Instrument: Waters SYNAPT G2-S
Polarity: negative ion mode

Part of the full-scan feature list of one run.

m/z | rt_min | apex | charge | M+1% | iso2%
349.8642 | 5.10 | 1.7e2 | - | - | -
162.8926 | 5.11 | 6.3e2 | - | - | -
212.9160 | 5.11 | 5.8e2 | - | - | -
112.9841 | 5.11 | 4.8e2 | - | - | -
154.9738 | 5.11 | 3.2e2 | - | - | -
337.8609 | 5.11 | 2.8e2 | - | - | -
443.8363 | 5.11 | 2.2e2 | - | - | -
486.7756 | 5.11 | 2.2e2 | - | - | -
104.9274 | 5.11 | 2.1e2 | - | - | -
176.9784 | 5.11 | 2.0e2 | - | - | -
342.8414 | 5.11 | 1.9e2 | - | - | -
208.9782 | 5.11 | 1.2e2 | - | - | -
319.8888 | 5.11 | 9.5e1 | - | - | -
118.9660 | 5.13 | 3.9e2 | - | - | -
310.8613 | 5.13 | 3.7e2 | - | - | -
263.8629 | 5.13 | 2.7e2 | - | - | -
309.8577 | 5.13 | 2.5e2 | - | - | -
404.8470 | 5.13 | 2.4e2 | - | - | -
321.8879 | 5.13 | 2.0e2 | - | - | -
482.7816 | 5.13 | 1.4e2 | - | - | -
208.9137 | 5.13 | 1.3e2 | - | - | -
264.8811 | 5.15 | 3.2e2 | - | - | -
335.8629 | 5.15 | 2.9e2 | - | - | -
184.8760 | 5.15 | 1.9e2 | - | - | -
538.7502 | 5.15 | 1.9e2 | - | - | -
484.7907 | 5.15 | 1.5e2 | - | - | -
394.8923 | 5.16 | 4.2e2 | - | - | -
144.9447 | 5.16 | 4.1e2 | - | - | -
218.8691 | 5.16 | 3.8e2 | - | - | -
170.9422 | 5.16 | 2.8e2 | - | - | -
410.8251 | 5.16 | 2.6e2 | - | - | -
186.9338 | 5.16 | 2.4e2 | - | - | -
308.8633 | 5.18 | 7.2e2 | - | - | -
476.7808 | 5.18 | 5.0e2 | - | - | -
242.9440 | 5.18 | 3.8e2 | - | - | -
408.8304 | 5.18 | 3.2e2 | - | - | -
398.8349 | 5.18 | 2.8e2 | - | - | -
182.8959 | 5.18 | 2.2e2 | - | - | -
263.8665 | 5.20 | 9.1e2 | - | - | -
136.9091 | 5.20 | 3.9e2 | - | - | -
188.9368 | 5.20 | 3.7e2 | - | - | -
186.9293 | 5.20 | 3.3e2 | - | - | -
336.8768 | 5.20 | 2.7e2 | - | - | -
178.9494 | 5.20 | 2.4e2 | - | - | -
566.7706 | 5.20 | 2.0e2 | - | - | -
276.9009 | 5.20 | 1.8e2 | - | - | -
225.8973 | 5.22 | 3.1e2 | - | - | -
255.2341 | 5.22 | 2.5e2 | - | - | -
456.8626 | 5.22 | 2.5e2 | - | - | -
424.8406 | 5.22 | 2.3e2 | - | - | -
326.1886 | 5.22 | 2.3e2 | - | - | -
409.8254 | 5.22 | 1.6e2 | - | - | -
456.8710 | 5.23 | 3.5e2 | - | - | -
318.8961 | 5.23 | 3.3e2 | - | - | -
143.9377 | 5.23 | 3.1e2 | - | - | -
321.8900 | 5.23 | 2.5e2 | - | - | -
349.8668 | 5.23 | 2.5e2 | - | - | -
407.8185 | 5.23 | 2.4e2 | - | - | -
326.8981 | 5.23 | 2.4e2 | - | - | -
78.9583 | 5.23 | 2.1e2 | - | - | -
187.9288 | 5.23 | 1.7e2 | - | - | -
248.9034 | 5.23 | 1.4e2 | - | - | -
258.9209 | 5.25 | 3.3e2 | - | - | -
375.8409 | 5.25 | 3.2e2 | - | - | -
392.8558 | 5.25 | 1.7e2 | - | - | -
454.7973 | 5.25 | 1.6e2 | - | - | -
424.8183 | 5.25 | 1.3e2 | - | - | -
443.8301 | 5.27 | 5.8e2 | - | - | -
472.8399 | 5.27 | 3.7e2 | - | - | -
482.7916 | 5.27 | 3.3e2 | - | - | -
233.1553 | 5.27 | 3.0e2 | - | - | -
534.8099 | 5.27 | 2.5e2 | - | - | -
258.9163 | 5.28 | 6.2e2 | - | - | -
498.7870 | 5.28 | 3.5e2 | - | - | -
365.8942 | 5.28 | 2.5e2 | - | - | -
408.7921 | 5.30 | 3.2e2 | - | - | -
309.8667 | 5.30 | 3.2e2 | - | - | -
289.8847 | 5.30 | 3.0e2 | - | - | -
185.0285 | 5.30 | 2.9e2 | - | - | -
239.0597 | 5.30 | 1.5e2 | - | - | -
146.9213 | 5.30 | 9.6e1 | - | - | -
231.9315 | 5.32 | 4.6e2 | - | - | -
362.8748 | 5.32 | 2.6e2 | - | - | -
482.8146 | 5.32 | 2.6e2 | - | - | -
210.9557 | 5.32 | 2.4e2 | - | - | -
161.8933 | 5.32 | 1.9e2 | - | - | -
375.8494 | 5.34 | 3.3e2 | - | - | -
322.8845 | 5.34 | 2.9e2 | - | - | -
519.7824 | 5.34 | 2.3e2 | - | - | -
192.9328 | 5.34 | 2.1e2 | - | - | -
182.8980 | 5.34 | 2.1e2 | - | - | -
184.9349 | 5.34 | 1.8e2 | - | - | -
100.9524 | 5.34 | 1.2e2 | - | - | -
472.8358 | 5.35 | 5.2e2 | - | - | -
257.0498 | 5.35 | 4.4e2 | - | - | -
248.8980 | 5.35 | 2.7e2 | - | - | -
183.9128 | 5.35 | 2.4e2 | - | - | -
145.9419 | 5.35 | 2.3e2 | - | - | -
540.8212 | 5.35 | 2.2e2 | - | - | -
248.9444 | 5.35 | 1.9e2 | - | - | -
474.8336 | 5.35 | 1.7e2 | - | - | -
208.9158 | 5.35 | 1.5e2 | - | - | -
297.1546 | 5.35 | 1.5e2 | - | - | -
340.8546 | 5.37 | 4.9e2 | - | - | -
236.9301 | 5.37 | 4.0e2 | - | - | -
241.8839 | 5.37 | 3.9e2 | - | - | -
404.8493 | 5.37 | 3.7e2 | - | - | -
213.9646 | 5.37 | 3.6e2 | - | - | -
211.9076 | 5.37 | 2.8e2 | - | - | -
192.9293 | 5.37 | 2.4e2 | - | - | -
237.9006 | 5.37 | 1.5e2 | - | - | -
256.9561 | 5.39 | 1.1e3 | - | - | -
173.0821 | 5.39 | 4.0e2 | - | - | -
250.9092 | 5.39 | 3.9e2 | - | - | -
476.7817 | 5.39 | 3.6e2 | - | - | -
170.9400 | 5.39 | 2.8e2 | - | - | -
182.9014 | 5.39 | 2.5e2 | - | - | -
324.8835 | 5.39 | 2.2e2 | - | - | -
209.9281 | 5.39 | 2.1e2 | - | - | -
326.8490 | 5.40 | 2.3e2 | - | - | -
117.9273 | 5.40 | 2.3e2 | - | - | -
404.8441 | 5.40 | 2.1e2 | - | - | -
195.9125 | 5.43 | 3.9e2 | - | - | -
534.8080 | 5.43 | 3.2e2 | - | - | -
396.8373 | 5.43 | 3.0e2 | - | - | -
476.7717 | 5.43 | 2.4e2 | - | - | -
157.9316 | 5.43 | 1.9e2 | - | - | -
311.8334 | 5.43 | 1.7e2 | - | - | -
182.9217 | 5.45 | 5.4e2 | - | - | -
233.1555 | 5.45 | 3.0e2 | - | - | -
523.7764 | 5.45 | 2.3e2 | - | - | -
308.8636 | 5.47 | 8.3e2 | - | - | -
198.9370 | 5.47 | 5.0e2 | - | - | -
230.9565 | 5.47 | 4.0e2 | - | - | -
283.2647 | 5.47 | 3.0e2 | - | - | -
309.8578 | 5.47 | 2.4e2 | - | - | -
488.8120 | 5.47 | 1.7e2 | - | - | -
410.8246 | 5.47 | 1.6e2 | - | - | -
142.9443 | 5.47 | 1.5e2 | - | - | -
207.9765 | 5.48 | 4.6e2 | - | - | -
187.9290 | 5.48 | 2.8e2 | - | - | -
295.9070 | 5.48 | 2.5e2 | - | - | -
239.0602 | 5.48 | 2.5e2 | - | - | -
484.7905 | 5.48 | 1.6e2 | - | - | -
667.7174 | 5.48 | 1.6e2 | - | - | -
334.8812 | 5.50 | 3.6e2 | - | - | -
437.8125 | 5.50 | 3.5e2 | - | - | -
408.7873 | 5.50 | 1.8e2 | - | - | -
488.7814 | 5.50 | 1.5e2 | - | - | -
339.2018 | 5.52 | 2.9e2 | - | - | -
289.8881 | 5.52 | 2.3e2 | - | - | -
494.7860 | 5.54 | 2.9e2 | - | - | -
204.9925 | 5.54 | 2.8e2 | - | - | -
182.9542 | 5.54 | 2.8e2 | - | - | -
170.9424 | 5.54 | 2.3e2 | - | - | -
115.9208 | 5.54 | 2.1e2 | - | - | -
154.9469 | 5.54 | 1.5e2 | - | - | -
134.9876 | 5.55 | 6.6e2 | - | - | -
521.7763 | 5.55 | 5.5e2 | - | - | -
375.8458 | 5.55 | 4.6e2 | - | - | -
264.8741 | 5.55 | 3.7e2 | - | - | -
180.9124 | 5.55 | 3.7e2 | - | - | -
303.8660 | 5.55 | 2.7e2 | - | - | -
358.8398 | 5.55 | 1.2e2 | - | - | -
134.8660 | 5.57 | 8.6e2 | - | - | -
443.8322 | 5.57 | 4.9e2 | - | - | -
371.8477 | 5.57 | 2.1e2 | - | - | -
225.8976 | 5.57 | 1.9e2 | - | - | -
179.9816 | 5.57 | 1.7e2 | - | - | -
205.9351 | 5.57 | 1.5e2 | - | - | -
278.9051 | 5.59 | 5.4e2 | - | - | -
164.9280 | 5.59 | 3.5e2 | - | - | -
456.8639 | 5.59 | 2.4e2 | - | - | -
248.9467 | 5.59 | 1.8e2 | - | - | -
164.8960 | 5.59 | 1.4e2 | - | - | -
181.8978 | 5.59 | 1.4e2 | - | - | -
294.8338 | 5.60 | 3.8e2 | - | - | -
498.7839 | 5.60 | 2.9e2 | - | - | -
144.9233 | 5.60 | 2.9e2 | - | - | -
309.8662 | 5.60 | 2.4e2 | - | - | -
466.8199 | 5.62 | 5.4e2 | - | - | -
346.8922 | 5.62 | 5.0e2 | - | - | -
437.8183 | 5.62 | 4.1e2 | - | - | -
365.8922 | 5.62 | 3.9e2 | - | - | -
250.9064 | 5.62 | 2.8e2 | - | - | -
310.8675 | 5.62 | 2.4e2 | - | - | -
408.7950 | 5.62 | 1.9e2 | - | - | -
316.8750 | 5.62 | 1.7e2 | - | - | -
123.9023 | 5.62 | 1.6e2 | - | - | -
148.9027 | 5.62 | 1.4e2 | - | - | -
334.8774 | 5.64 | 3.8e2 | - | - | -
297.9024 | 5.64 | 3.3e2 | - | - | -
326.9038 | 5.64 | 3.1e2 | - | - | -
468.8260 | 5.64 | 2.6e2 | - | - | -
186.1167 | 5.64 | 2.6e2 | - | - | -
233.9306 | 5.64 | 2.6e2 | - | - | -
142.9463 | 5.64 | 2.5e2 | - | - | -
147.8919 | 5.64 | 2.4e2 | - | - | -
455.7857 | 5.64 | 2.4e2 | - | - | -
165.9033 | 5.64 | 2.3e2 | - | - | -
229.8758 | 5.64 | 2.2e2 | - | - | -
118.9926 | 5.64 | 1.8e2 | - | - | -
359.8723 | 5.64 | 1.4e2 | - | - | -
103.9194 | 5.66 | 6.0e2 | - | - | -
342.8358 | 5.66 | 3.6e2 | - | - | -
326.9094 | 5.66 | 2.8e2 | - | - | -
252.9043 | 5.66 | 2.5e2 | - | - | -
409.8300 | 5.66 | 2.2e2 | - | - | -
394.8849 | 5.66 | 1.7e2 | - | - | -
233.9487 | 5.66 | 1.6e2 | - | - | -
212.9300 | 5.66 | 1.5e2 | - | - | -
599.7214 | 5.66 | 1.3e2 | - | - | -
304.9103 | 5.67 | 5.0e2 | - | - | -
264.8797 | 5.67 | 3.2e2 | - | - | -
182.8976 | 5.67 | 3.1e2 | - | - | -
365.8870 | 5.67 | 3.0e2 | - | - | -
285.9092 | 5.67 | 2.1e2 | - | - | -
311.8339 | 5.67 | 2.1e2 | - | - | -
618.7676 | 5.67 | 2.0e2 | - | - | -
335.8624 | 5.67 | 1.8e2 | - | - | -
323.9020 | 5.69 | 3.8e2 | - | - | -
322.8899 | 5.69 | 3.2e2 | - | - | -
208.9758 | 5.69 | 2.4e2 | - | - | -
164.8938 | 5.69 | 1.8e2 | - | - | -
154.9741 | 5.71 | 3.4e2 | - | - | -
349.8675 | 5.71 | 1.5e2 | - | - | -
394.8988 | 5.72 | 3.5e2 | - | - | -
339.8333 | 5.72 | 2.5e2 | - | - | -
468.8203 | 5.72 | 2.3e2 | - | - | -
450.8453 | 5.72 | 2.3e2 | - | - | -
232.9338 | 5.72 | 2.2e2 | - | - | -
312.8615 | 5.72 | 2.0e2 | - | - | -
297.8306 | 5.72 | 1.6e2 | - | - | -
328.8291 | 5.72 | 1.4e2 | - | - | -
583.7532 | 5.72 | 1.2e2 | - | - | -
498.7888 | 5.74 | 3.2e2 | - | - | -
453.8234 | 5.74 | 2.8e2 | - | - | -
298.8257 | 5.74 | 2.4e2 | - | - | -
189.9320 | 5.74 | 2.4e2 | - | - | -
184.9200 | 5.74 | 1.3e2 | - | - | -
308.8660 | 5.77 | 5.1e2 | - | - | -
521.7800 | 5.77 | 4.6e2 | - | - | -
188.9336 | 5.77 | 3.8e2 | - | - | -
218.8726 | 5.77 | 2.4e2 | - | - | -
341.8382 | 5.77 | 1.9e2 | - | - | -
292.8697 | 5.77 | 1.6e2 | - | - | -
248.8996 | 5.77 | 1.6e2 | - | - | -
505.8007 | 5.79 | 3.0e2 | - | - | -
145.9416 | 5.79 | 2.7e2 | - | - | -
247.1200 | 5.79 | 1.7e2 | - | - | -
326.8455 | 5.79 | 1.7e2 | - | - | -
206.9187 | 5.79 | 1.7e2 | - | - | -
305.8728 | 5.79 | 1.5e2 | - | - | -
225.9000 | 5.80 | 2.7e2 | - | - | -
324.8660 | 5.80 | 2.2e2 | - | - | -
326.8535 | 5.80 | 1.4e2 | - | - | -
175.9601 | 5.82 | 2.9e2 | - | - | -
170.9412 | 5.82 | 2.9e2 | - | - | -
344.8680 | 5.82 | 2.8e2 | - | - | -
437.8214 | 5.82 | 2.5e2 | - | - | -
211.9093 | 5.82 | 2.5e2 | - | - | -
187.9281 | 5.82 | 1.9e2 | - | - | -
104.9279 | 5.82 | 1.4e2 | - | - | -
96.9597 | 5.84 | 6.5e2 | - | - | -
308.8586 | 5.84 | 4.6e2 | - | - | -
276.8984 | 5.84 | 3.8e2 | - | - | -
212.9186 | 5.84 | 3.2e2 | - | - | -
264.8754 | 5.84 | 3.2e2 | - | - | -
371.8508 | 5.84 | 2.8e2 | - | - | -
154.9764 | 5.84 | 2.7e2 | - | - | -
196.9430 | 5.84 | 2.3e2 | - | - | -
186.1151 | 5.84 | 1.4e2 | - | - | -
365.8905 | 5.86 | 4.9e2 | - | - | -
236.9273 | 5.86 | 4.2e2 | - | - | -
164.8968 | 5.86 | 2.4e2 | - | - | -
408.7910 | 5.86 | 2.4e2 | - | - | -
420.8397 | 5.86 | 1.8e2 | - | - | -
408.8269 | 5.87 | 5.3e2 | - | - | -
334.8805 | 5.87 | 3.8e2 | - | - | -
456.8652 | 5.87 | 3.6e2 | - | - | -
534.8065 | 5.87 | 3.1e2 | - | - | -
291.8864 | 5.87 | 3.0e2 | - | - | -
318.8944 | 5.87 | 2.1e2 | - | - | -
330.8828 | 5.87 | 1.8e2 | - | - | -
170.8714 | 5.87 | 1.7e2 | - | - | -
203.9379 | 5.87 | 1.5e2 | - | - | -
156.8945 | 5.89 | 3.8e2 | - | - | -
233.9336 | 5.89 | 3.6e2 | - | - | -
466.8363 | 5.89 | 2.6e2 | - | - | -
342.8387 | 5.89 | 2.2e2 | - | - | -
396.8414 | 5.89 | 2.0e2 | - | - | -
332.8675 | 5.89 | 2.0e2 | - | - | -
163.9414 | 5.91 | 3.5e2 | - | - | -
296.8191 | 5.91 | 2.4e2 | - | - | -
309.8624 | 5.91 | 2.3e2 | - | - | -
303.8694 | 5.91 | 2.3e2 | - | - | -
294.8317 | 5.91 | 2.2e2 | - | - | -
178.9491 | 5.91 | 2.2e2 | - | - | -
289.8902 | 5.91 | 1.9e2 | - | - | -
103.9200 | 5.92 | 6.1e2 | - | - | -
218.8694 | 5.92 | 2.4e2 | - | - | -
488.8095 | 5.92 | 2.3e2 | - | - | -
154.9601 | 5.92 | 2.1e2 | - | - | -
455.7869 | 5.92 | 1.7e2 | - | - | -
217.8609 | 5.94 | 3.6e2 | - | - | -
311.8361 | 5.94 | 2.3e2 | - | - | -
334.8896 | 5.94 | 2.2e2 | - | - | -
157.0885 | 5.94 | 1.7e2 | - | - | -
128.0361 | 5.94 | 1.1e2 | - | - | -
150.9158 | 5.96 | 7.0e2 | - | - | -
173.0832 | 5.96 | 5.6e2 | - | - | -
437.8149 | 5.96 | 2.9e2 | - | - | -
318.9076 | 5.96 | 2.4e2 | - | - | -
316.8710 | 5.96 | 2.1e2 | - | - | -
187.9306 | 5.96 | 1.8e2 | - | - | -
484.7951 | 5.96 | 1.7e2 | - | - | -
209.9299 | 5.96 | 1.5e2 | - | - | -
103.0148 | 5.96 | 1.5e2 | - | - | -
407.8164 | 5.96 | 1.5e2 | - | - | -
357.8423 | 5.96 | 1.3e2 | - | - | -
326.1888 | 5.96 | 1.3e2 | - | - | -
304.9156 | 5.98 | 6.1e2 | - | - | -
375.8488 | 5.98 | 4.9e2 | - | - | -
234.9159 | 5.98 | 2.9e2 | - | - | -
182.9037 | 5.98 | 1.7e2 | - | - | -
173.0806 | 5.99 | 5.1e2 | - | - | -
144.9436 | 5.99 | 4.3e2 | - | - | -
159.8943 | 5.99 | 2.8e2 | - | - | -
154.9741 | 5.99 | 2.5e2 | - | - | -
269.2147 | 5.99 | 1.2e2 | - | - | -
96.9604 | 6.01 | 5.8e2 | - | - | -
394.8919 | 6.01 | 4.4e2 | - | - | -
230.9572 | 6.01 | 4.0e2 | - | - | -
362.8802 | 6.01 | 3.6e2 | - | - | -
160.8927 | 6.01 | 2.9e2 | - | - | -
186.9313 | 6.01 | 2.4e2 | - | - | -
523.7872 | 6.01 | 1.4e2 | - | - | -
262.8605 | 6.03 | 5.0e2 | - | - | -
337.8640 | 6.03 | 3.0e2 | - | - | -
326.8428 | 6.03 | 2.9e2 | - | - | -
304.8612 | 6.03 | 2.5e2 | - | - | -
180.9000 | 6.04 | 5.6e2 | - | - | -
182.8972 | 6.04 | 3.1e2 | - | - | -
404.8485 | 6.04 | 2.9e2 | - | - | -
335.8672 | 6.04 | 2.5e2 | - | - | -
170.9420 | 6.04 | 2.3e2 | - | - | -
100.9527 | 6.04 | 1.9e2 | - | - | -
196.8868 | 6.06 | 5.1e2 | - | - | -
450.8481 | 6.06 | 2.3e2 | - | - | -
179.9812 | 6.06 | 1.8e2 | - | - | -
308.8625 | 6.08 | 7.0e2 | - | - | -
210.9511 | 6.08 | 6.1e2 | - | - | -
150.9822 | 6.08 | 3.7e2 | - | - | -
241.8924 | 6.08 | 2.9e2 | - | - | -
344.8676 | 6.08 | 2.6e2 | - | - | -
340.8595 | 6.08 | 2.5e2 | - | - | -
326.8563 | 6.08 | 1.2e2 | - | - | -
184.9522 | 6.11 | 4.7e2 | - | - | -
309.8600 | 6.11 | 3.8e2 | - | - | -
304.9107 | 6.11 | 2.6e2 | - | - | -
180.9120 | 6.11 | 2.6e2 | - | - | -
253.0750 | 6.11 | 2.6e2 | - | - | -
451.7926 | 6.11 | 1.9e2 | - | - | -
138.0230 | 6.11 | 1.8e2 | - | - | -
234.9138 | 6.12 | 2.4e2 | - | - | -
205.9346 | 6.12 | 1.9e2 | - | - | -
287.0259 | 6.12 | 1.9e2 | - | - | -
142.9457 | 6.12 | 1.8e2 | - | - | -
252.9067 | 6.12 | 1.5e2 | - | - | -
464.8234 | 6.12 | 1.4e2 | - | - | -
488.7716 | 6.12 | 1.1e2 | - | - | -
310.8607 | 6.14 | 4.3e2 | - | - | -
498.7954 | 6.14 | 3.1e2 | - | - | -
228.9619 | 6.16 | 4.7e2 | - | - | -
388.8757 | 6.16 | 4.7e2 | - | - | -
182.9236 | 6.16 | 3.8e2 | - | - | -
342.8173 | 6.16 | 3.0e2 | - | - | -
466.8287 | 6.16 | 2.8e2 | - | - | -
189.9328 | 6.16 | 2.5e2 | - | - | -
208.9772 | 6.16 | 2.3e2 | - | - | -
482.8191 | 6.16 | 2.3e2 | - | - | -
492.8164 | 6.16 | 1.9e2 | - | - | -
164.8949 | 6.16 | 1.7e2 | - | - | -
168.8931 | 6.16 | 1.5e2 | - | - | -
346.8920 | 6.18 | 3.0e2 | - | - | -
182.9051 | 6.18 | 2.4e2 | - | - | -
391.8892 | 6.18 | 1.5e2 | - | - | -
112.9848 | 6.19 | 5.1e2 | - | - | -
136.9872 | 6.19 | 4.6e2 | - | - | -
236.9297 | 6.19 | 3.5e2 | - | - | -
186.9316 | 6.19 | 2.8e2 | - | - | -
175.1142 | 6.19 | 2.3e2 | - | - | -
231.9353 | 6.21 | 4.0e2 | - | - | -
476.7819 | 6.21 | 3.8e2 | - | - | -
289.8856 | 6.21 | 3.1e2 | - | - | -
123.9027 | 6.21 | 2.5e2 | - | - | -
295.9091 | 6.21 | 2.5e2 | - | - | -
326.8335 | 6.21 | 2.2e2 | - | - | -
181.9003 | 6.21 | 1.4e2 | - | - | -
83.0246 | 6.21 | 1.3e2 | - | - | -
